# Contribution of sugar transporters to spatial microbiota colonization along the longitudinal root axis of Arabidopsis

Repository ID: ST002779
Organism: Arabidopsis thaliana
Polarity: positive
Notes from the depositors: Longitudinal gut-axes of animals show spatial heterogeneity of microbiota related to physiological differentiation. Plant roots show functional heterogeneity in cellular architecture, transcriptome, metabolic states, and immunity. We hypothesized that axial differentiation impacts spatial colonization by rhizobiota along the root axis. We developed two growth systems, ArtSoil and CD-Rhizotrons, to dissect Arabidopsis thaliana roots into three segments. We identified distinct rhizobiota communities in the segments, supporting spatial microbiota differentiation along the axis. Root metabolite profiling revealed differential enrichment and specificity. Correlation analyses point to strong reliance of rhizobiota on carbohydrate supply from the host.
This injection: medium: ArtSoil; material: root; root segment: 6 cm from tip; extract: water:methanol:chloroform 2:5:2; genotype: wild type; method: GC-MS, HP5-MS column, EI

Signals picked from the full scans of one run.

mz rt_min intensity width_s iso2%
400.981 17.17 2.9e4 2 26
295.098 17.17 2.8e4 2 18
73.046 17.79 8.6e4 2 -
387.136 17.79 6.2e4 2 20
299.067 17.79 4.6e4 2 14
429.082 18.12 2.3e5 2 28
281.047 18.12 2.1e5 2 17
355.064 18.12 1.9e5 2 22
221.081 18.12 1.5e5 2 11
503.099 18.12 1.2e5 2 37
341.013 18.12 7.7e4 2 22
295.097 18.12 3.5e4 2 20
415.030 18.12 3.3e4 2 27
73.046 18.12 2.4e5 2 -
147.063 18.12 1.9e5 2 -
207.030 18.12 5.9e4 2 13
73.046 18.37 6.8e4 3 -
204.096 18.37 5.0e4 2 11
318.144 18.43 3.3e4 2 16
315.097 18.43 2.9e4 2 15
217.101 18.46 3.4e4 2 9
204.095 18.89 5.0e4 2 9
383.362 18.92 8.9e4 1 8
217.099 18.92 2.8e4 2 -
217.101 18.99 3.0e4 2 -
355.063 19.01 3.3e5 2 23
281.046 19.01 2.1e5 2 17
73.046 19.01 2.1e5 2 -
147.063 19.01 1.9e5 2 -
429.080 19.01 1.7e5 2 28
221.080 19.01 1.7e5 2 12
341.012 19.01 7.7e4 2 21
207.029 19.01 7.0e4 2 14
295.097 19.01 4.4e4 2 18
415.029 19.01 3.4e4 2 29
400.979 19.01 2.8e4 2 31
503.097 19.01 9.6e4 2 35
266.996 19.01 3.0e4 2 19
361.177 19.84 8.3e6 1 -
362.171 19.84 5.6e6 2 -
217.107 19.84 4.2e6 2 11
437.203 19.84 4.1e6 2 24
363.167 19.84 3.2e6 2 8
169.068 19.84 2.7e6 2 6
271.118 19.84 2.2e6 2 12
243.123 19.84 1.5e6 2 -
451.216 19.84 1.0e6 2 21
319.157 19.84 9.8e5 2 15
191.092 19.84 7.7e5 2 8
331.156 19.84 5.9e5 2 20
103.057 19.84 5.8e5 2 4
129.036 19.84 5.4e5 2 21
230.114 19.84 4.5e5 2 -
257.102 19.84 4.4e5 2 -
362.412 19.84 3.9e5 1 -
450.209 19.84 3.2e5 1 -
245.111 19.84 3.0e5 1 -
157.068 19.84 2.9e5 2 11
229.107 19.84 2.9e5 1 -
363.413 19.84 2.2e5 1 -
133.013 19.84 2.1e5 2 -
345.136 19.84 2.0e5 1 -
215.091 19.84 1.9e5 2 -
155.075 19.84 1.9e5 2 -
231.108 19.84 1.8e5 2 -
133.045 19.84 1.8e5 2 -
291.125 19.84 1.4e5 2 -
438.377 19.84 1.3e5 1 -
227.126 19.84 1.3e5 1 -
435.186 19.84 1.2e5 2 -
203.088 19.84 1.1e5 2 -
183.050 19.84 1.1e5 2 26
306.145 19.84 9.2e4 2 -
293.138 19.84 8.9e4 1 -
109.029 19.84 8.1e4 2 38
317.142 19.84 7.8e4 2 -
89.042 19.84 7.5e4 2 -
199.077 19.84 7.5e4 2 -
439.375 19.84 7.2e4 1 -
220.105 19.84 7.2e4 2 -
247.113 19.84 7.1e4 2 10
246.110 19.84 6.7e4 1 -
436.189 19.84 6.6e4 1 -
303.159 19.84 6.6e4 1 -
232.107 19.84 6.2e4 2 -
206.102 19.84 6.1e4 2 -
181.067 19.84 5.1e4 2 -
150.051 19.84 5.1e4 2 -
464.221 19.84 5.0e4 2 29
141.070 19.84 4.5e4 2 -
151.036 19.84 4.5e4 2 -
307.145 19.84 4.3e4 2 10
127.056 19.84 4.2e4 2 -
374.173 19.84 4.1e4 1 -
373.166 19.84 4.0e4 1 -
173.061 19.84 4.0e4 2 -
177.071 19.84 3.9e4 2 12
318.145 19.84 3.8e4 2 -
201.103 19.84 3.7e4 2 -
175.053 19.84 3.4e4 2 -
242.110 19.84 3.0e4 2 -
156.074 19.84 2.9e4 2 -
145.065 19.84 2.8e4 2 -
256.092 19.84 2.8e4 2 -
73.048 19.84 5.5e6 2 -
147.066 19.84 2.2e6 2 -
129.071 19.84 8.1e5 2 -
149.052 19.84 3.9e5 2 -
75.035 19.84 3.7e5 2 -
189.076 19.84 3.6e5 2 -
221.085 19.84 3.6e5 2 -
204.099 19.84 3.6e5 2 -
347.150 19.84 2.8e5 1 16
117.037 19.84 2.5e5 2 8
205.104 19.84 2.5e5 2 -
143.053 19.84 2.1e5 2 -
305.141 19.84 1.8e5 2 -
259.112 19.84 1.2e5 2 9
81.034 19.84 1.2e5 2 -
69.033 19.84 1.2e5 2 -
241.106 19.84 9.5e4 1 -
222.085 19.84 8.4e4 2 -
255.088 19.84 7.0e4 1 -
153.072 19.84 6.6e4 2 -
113.041 19.84 6.2e4 2 -
139.057 19.84 5.8e4 2 -
101.041 19.84 5.6e4 2 -
233.102 19.84 5.5e4 2 -
292.128 19.84 5.3e4 1 -
463.216 19.84 4.7e4 1 -
163.087 19.84 4.7e4 1 -
223.081 19.84 4.5e4 2 -
142.077 19.84 4.0e4 2 -
289.123 19.84 3.6e4 2 -
304.148 19.84 3.1e4 1 -
228.126 19.84 2.9e4 2 -
355.068 19.85 3.4e5 2 24
429.087 19.85 2.9e5 2 30
281.050 19.85 2.1e5 2 17
207.034 19.85 1.2e5 2 15
341.017 19.85 8.6e4 2 24
503.105 19.85 7.3e4 2 36
369.121 19.85 3.7e4 2 -
267.001 19.85 3.4e4 2 21
415.035 19.85 3.4e4 2 30
400.985 19.85 3.3e4 2 29
361.168 20.46 7.8e5 2 15
191.091 20.46 2.8e5 2 8
73.047 20.46 2.8e5 2 -
217.106 20.46 1.3e5 2 -
169.068 20.46 9.6e4 2 7
271.117 20.46 8.6e4 2 10
204.099 20.46 7.4e4 2 -
243.122 20.46 6.7e4 2 -
331.156 20.46 5.2e4 2 19
129.071 20.46 3.5e4 2 -
319.156 20.46 3.3e4 2 16
129.036 20.46 2.8e4 2 -
355.068 20.63 1.7e5 2 22
429.086 20.63 1.7e5 2 28
281.050 20.63 1.4e5 2 17
73.047 20.63 1.4e5 3 -
221.083 20.63 1.2e5 2 12
503.104 20.63 6.9e4 2 35
207.032 20.63 6.3e4 3 15
341.016 20.63 5.3e4 2 23
295.101 20.63 3.5e4 2 18
217.101 20.96 3.2e4 2 10
361.163 20.96 2.9e4 2 -
217.101 21.07 4.3e4 2 9
361.164 21.07 3.9e4 2 17
204.097 21.29 1.2e5 2 9
239.088 21.29 6.3e4 2 4
355.065 21.36 1.2e5 2 22
281.047 21.36 1.0e5 2 17
429.083 21.36 9.6e4 2 28
221.081 21.36 8.3e4 2 12
503.100 21.36 4.3e4 2 36
341.014 21.36 4.3e4 3 21
239.086 21.50 5.0e4 1 7
357.128 21.50 3.8e4 1 9
189.072 21.50 2.8e4 2 -
204.096 21.50 4.1e5 2 8
73.046 21.50 2.1e5 2 -
217.102 21.50 1.2e5 2 10
207.033 21.50 3.9e4 1 -
191.087 21.51 3.6e4 2 -
73.045 21.84 2.5e5 2 -
324.149 21.84 1.9e5 2 10
361.159 21.84 1.5e5 2 14
217.094 21.84 9.3e4 2 -
169.064 21.84 5.0e4 2 -
450.198 21.84 4.9e4 2 22
243.117 21.84 4.3e4 2 -
271.111 21.84 3.9e4 2 11
129.068 21.84 2.8e4 2 -
204.095 21.88 1.6e5 2 8
355.060 22.04 7.7e4 2 23
429.077 22.04 6.2e4 2 30
221.078 22.04 5.1e4 2 14
